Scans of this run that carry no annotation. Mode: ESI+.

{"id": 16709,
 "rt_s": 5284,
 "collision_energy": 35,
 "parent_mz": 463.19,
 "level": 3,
 "mz": [265.2410,308.3356,309.3347,363.3665,416.0570,419.1872,420.1204,444.5965],
 "int": [9,8,23,4,5,44,100,4]}

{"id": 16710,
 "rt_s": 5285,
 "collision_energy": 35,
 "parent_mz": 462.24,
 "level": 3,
 "mz": [418.8004],
 "int": [100]}

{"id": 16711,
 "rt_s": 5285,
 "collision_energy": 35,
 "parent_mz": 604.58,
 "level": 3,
 "mz": [172.9506,180.1135,245.0828,246.0724,265.3961,266.2555,268.2841,321.1110,339.7568,340.5267,342.4606,510.8437,530.6841],
 "int": [16,28,10,15,100,7,17,10,61,22,9,41,69]}

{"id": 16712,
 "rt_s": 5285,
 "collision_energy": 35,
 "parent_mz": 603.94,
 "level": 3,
 "mz": [180.0477,229.2114,265.4477,266.3776,340.5958,394.3524,511.7209,530.6752],
 "int": [10,9,100,19,27,6,22,19]}

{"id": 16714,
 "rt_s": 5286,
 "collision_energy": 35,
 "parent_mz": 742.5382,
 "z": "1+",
 "mz": [601.5981],
 "int": [100]}

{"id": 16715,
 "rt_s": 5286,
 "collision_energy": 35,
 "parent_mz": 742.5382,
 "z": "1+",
 "mz": [601.5624,602.5860],
 "int": [98,100]}

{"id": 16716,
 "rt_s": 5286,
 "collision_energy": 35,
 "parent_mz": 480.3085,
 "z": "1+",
 "mz": [339.3828,419.2043,420.1635,462.4008,463.2702],
 "int": [23,4,7,49,100]}

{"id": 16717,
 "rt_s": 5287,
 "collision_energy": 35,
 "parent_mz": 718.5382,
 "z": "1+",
 "mz": [575.9159,576.7591,577.6458],
 "int": [5,20,100]}

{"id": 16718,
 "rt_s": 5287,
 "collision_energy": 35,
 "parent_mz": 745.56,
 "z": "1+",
 "mz": [602.5810,603.5807,604.5492],
 "int": [5,23,100]}

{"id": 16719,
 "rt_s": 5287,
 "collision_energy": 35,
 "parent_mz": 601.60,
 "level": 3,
 "mz": [175.1155,185.2500,193.1150,203.3989,215.4006,227.3544,241.2740,245.2499,247.3691,249.3553,263.1703,265.4094,283.1462,301.3783,319.3175,321.3422,323.5485,339.4700,415.6680,509.5524,527.5010,545.1638],
 "int": [5,6,5,4,7,12,6,23,8,6,31,100,6,7,59,16,6,6,5,7,32,4]}

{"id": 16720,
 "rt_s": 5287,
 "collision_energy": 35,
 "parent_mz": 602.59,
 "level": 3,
 "mz": [185.2372,193.0447,221.3171,237.4353,245.2500,247.2873,248.2523,263.2951,264.2744,265.2603,266.3330,319.2969,320.5289,322.4321,323.2745,340.5779,373.5488,384.5070,510.5229,527.8276,528.4516,546.8562],
 "int": [11,9,10,8,23,7,10,50,11,100,64,35,21,12,15,8,8,12,9,26,48,8]}

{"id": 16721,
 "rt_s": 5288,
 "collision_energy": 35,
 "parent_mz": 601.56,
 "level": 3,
 "mz": [177.0731,179.0391,181.1780,187.3235,189.1136,203.3296,205.1930,213.2793,217.2058,221.1331,235.2471,243.3686,245.1878,263.2366,265.2315,283.2609,301.3529,319.4715,335.3593,413.7052,527.5991,545.5759],
 "int": [13,14,11,7,14,22,14,17,13,8,8,6,37,100,63,14,12,95,17,18,27,36]}

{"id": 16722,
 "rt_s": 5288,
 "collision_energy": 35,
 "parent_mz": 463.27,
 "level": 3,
 "mz": [154.8829,208.9201,265.5175,266.2605,309.4561,327.6576,335.3272,336.3377,340.2940,350.1863,419.0878,420.2140],
 "int": [13,9,25,39,25,4,7,10,6,4,14,100]}

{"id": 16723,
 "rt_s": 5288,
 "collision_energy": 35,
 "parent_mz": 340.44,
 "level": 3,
 "mz": [106.9548,109.1178,110.7429,111.8449,113.9921,121.0405,121.7864,136.0830,137.0731,137.9490,139.3538,150.9768,163.0531,176.9121,180.3704,191.4393,224.1058,248.2513,265.4020,266.4051,322.3736],
 "int": [11,8,4,11,7,41,7,27,18,20,8,7,6,5,9,32,19,28,12,100,8]}

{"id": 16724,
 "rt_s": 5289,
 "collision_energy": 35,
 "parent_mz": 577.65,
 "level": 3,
 "mz": [163.0898,177.0797,221.5323,227.1912,237.2668,239.0316,240.3095,247.2356,257.3441,262.5625,265.3208,266.9979,275.4113,313.3169,319.1812,320.3291,321.2682,391.6531,405.4247,485.6613,503.5975,559.4696],
 "int": [7,18,5,6,87,55,11,46,19,9,100,52,9,36,5,6,23,9,11,5,43,16]}

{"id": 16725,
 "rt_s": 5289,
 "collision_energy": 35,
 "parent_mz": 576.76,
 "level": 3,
 "mz": [191.2552,194.2496,199.2753,221.2190,237.1836,239.0652,240.0959,247.3031,249.1188,264.2602,265.2184,266.9617,274.1147,302.4929,312.3979,314.1502,320.3705,325.2273,342.6021,365.6226,502.5919,503.4191],
 "int": [14,45,14,21,98,42,14,42,38,24,100,54,15,15,15,26,38,21,20,39,28,47]}

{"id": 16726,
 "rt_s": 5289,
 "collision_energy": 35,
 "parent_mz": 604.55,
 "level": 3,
 "mz": [177.1887,193.1934,201.2109,203.4963,247.1247,265.2283,266.1884,286.5679,292.2547,320.3853,322.1625,339.2968,511.8224,529.5293,530.7573,586.7979],
 "int": [43,14,9,11,34,100,54,11,6,6,18,20,42,11,65,45]}

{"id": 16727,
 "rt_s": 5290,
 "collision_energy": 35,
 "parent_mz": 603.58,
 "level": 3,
 "mz": [190.2825,247.3715,265.1884,339.5758,367.3121],
 "int": [33,27,100,48,79]}

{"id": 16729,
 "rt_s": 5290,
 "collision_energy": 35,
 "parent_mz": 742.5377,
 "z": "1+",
 "mz": [601.5540,602.5869],
 "int": [74,100]}

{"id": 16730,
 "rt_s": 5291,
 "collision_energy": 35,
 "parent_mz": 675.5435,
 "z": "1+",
 "mz": [598.3007,657.5391],
 "int": [10,100]}

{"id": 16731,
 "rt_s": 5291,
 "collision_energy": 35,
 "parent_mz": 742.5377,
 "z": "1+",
 "mz": [601.5960,603.4965],
 "int": [4,100]}

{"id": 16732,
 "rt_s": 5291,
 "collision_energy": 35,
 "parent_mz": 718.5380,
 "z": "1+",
 "mz": [576.6406,577.5594],
 "int": [34,100]}

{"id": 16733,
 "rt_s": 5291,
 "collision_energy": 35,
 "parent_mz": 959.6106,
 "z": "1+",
 "mz": [339.3801,462.2726,480.3000,899.2028],
 "int": [17,31,100,4]}

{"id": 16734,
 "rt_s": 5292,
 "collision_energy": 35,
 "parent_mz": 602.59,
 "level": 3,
 "mz": [175.1014,176.4585,195.0441,217.1838,245.2838,247.3292,248.2840,263.2349,264.2655,265.3565,266.4080,274.2012,301.0386,319.3319,320.3932,339.3775,378.4121,509.6199,510.5381,527.6205,528.5991,546.0728],
 "int": [26,31,13,17,15,33,18,34,53,100,89,14,14,51,26,16,19,23,13,21,24,29]}

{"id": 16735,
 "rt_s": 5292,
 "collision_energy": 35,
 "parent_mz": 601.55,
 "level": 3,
 "mz": [189.0190,191.2088,201.1125,203.0384,217.0909,235.3677,237.3716,239.3238,245.4756,249.4361,263.2120,265.2818,301.3815,319.3220,321.5044,337.2747,383.4380,387.3837,449.7245,509.5992,527.5575,545.4968],
 "int": [9,27,14,14,7,10,15,7,14,6,66,100,14,52,14,12,15,7,18,8,38,42]}

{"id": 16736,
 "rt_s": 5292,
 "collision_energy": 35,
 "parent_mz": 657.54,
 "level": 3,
 "mz": [184.0902,474.7930,488.2712,597.9646,598.5981],
 "int": [16,12,4,19,100]}

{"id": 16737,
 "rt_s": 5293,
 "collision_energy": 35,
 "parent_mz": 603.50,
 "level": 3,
 "mz": [177.0200,178.9583,203.2640,227.3888,245.4326,247.3052,250.3020,258.2203,263.3007,264.2841,265.2464,266.6204,267.4234,279.5116,319.3383,321.1529,322.5542,339.2667,443.5963,511.6280,529.6915,531.5850],
 "int": [19,18,10,7,9,33,7,5,12,23,100,12,5,13,8,15,13,27,7,8,13,15]}

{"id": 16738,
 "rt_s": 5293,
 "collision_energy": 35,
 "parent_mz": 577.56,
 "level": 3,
 "mz": [179.1591,187.1966,199.1238,219.3409,221.2611,222.1785,235.9623,237.3397,238.9858,264.2355,265.3330,293.3454,297.7215,300.3515,313.5184,319.5317,320.5550,321.8990,333.2208,339.4235,503.4928,521.5950],
 "int": [7,10,7,26,15,9,7,66,39,25,100,11,7,7,21,20,13,9,7,11,13,13]}

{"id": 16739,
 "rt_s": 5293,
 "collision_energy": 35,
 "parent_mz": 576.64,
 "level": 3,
 "mz": [177.2718,219.2452,235.0924,237.2104,240.4319,246.2849,301.5291,312.4503,339.7027,466.1559,484.3493],
 "int": [40,39,33,53,53,25,44,13,88,100,29]}

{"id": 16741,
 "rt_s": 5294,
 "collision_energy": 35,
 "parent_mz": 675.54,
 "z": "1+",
 "mz": [424.1373,509.4650,544.9519,586.4731,598.4333,599.2562,602.8229,635.1846,657.5675],
 "int": [5,4,4,9,36,5,4,8,100]}

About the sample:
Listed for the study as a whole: food metagenome, blank sample
Instrument: LTQ-FT (Thermo Fisher Scientific)
Sample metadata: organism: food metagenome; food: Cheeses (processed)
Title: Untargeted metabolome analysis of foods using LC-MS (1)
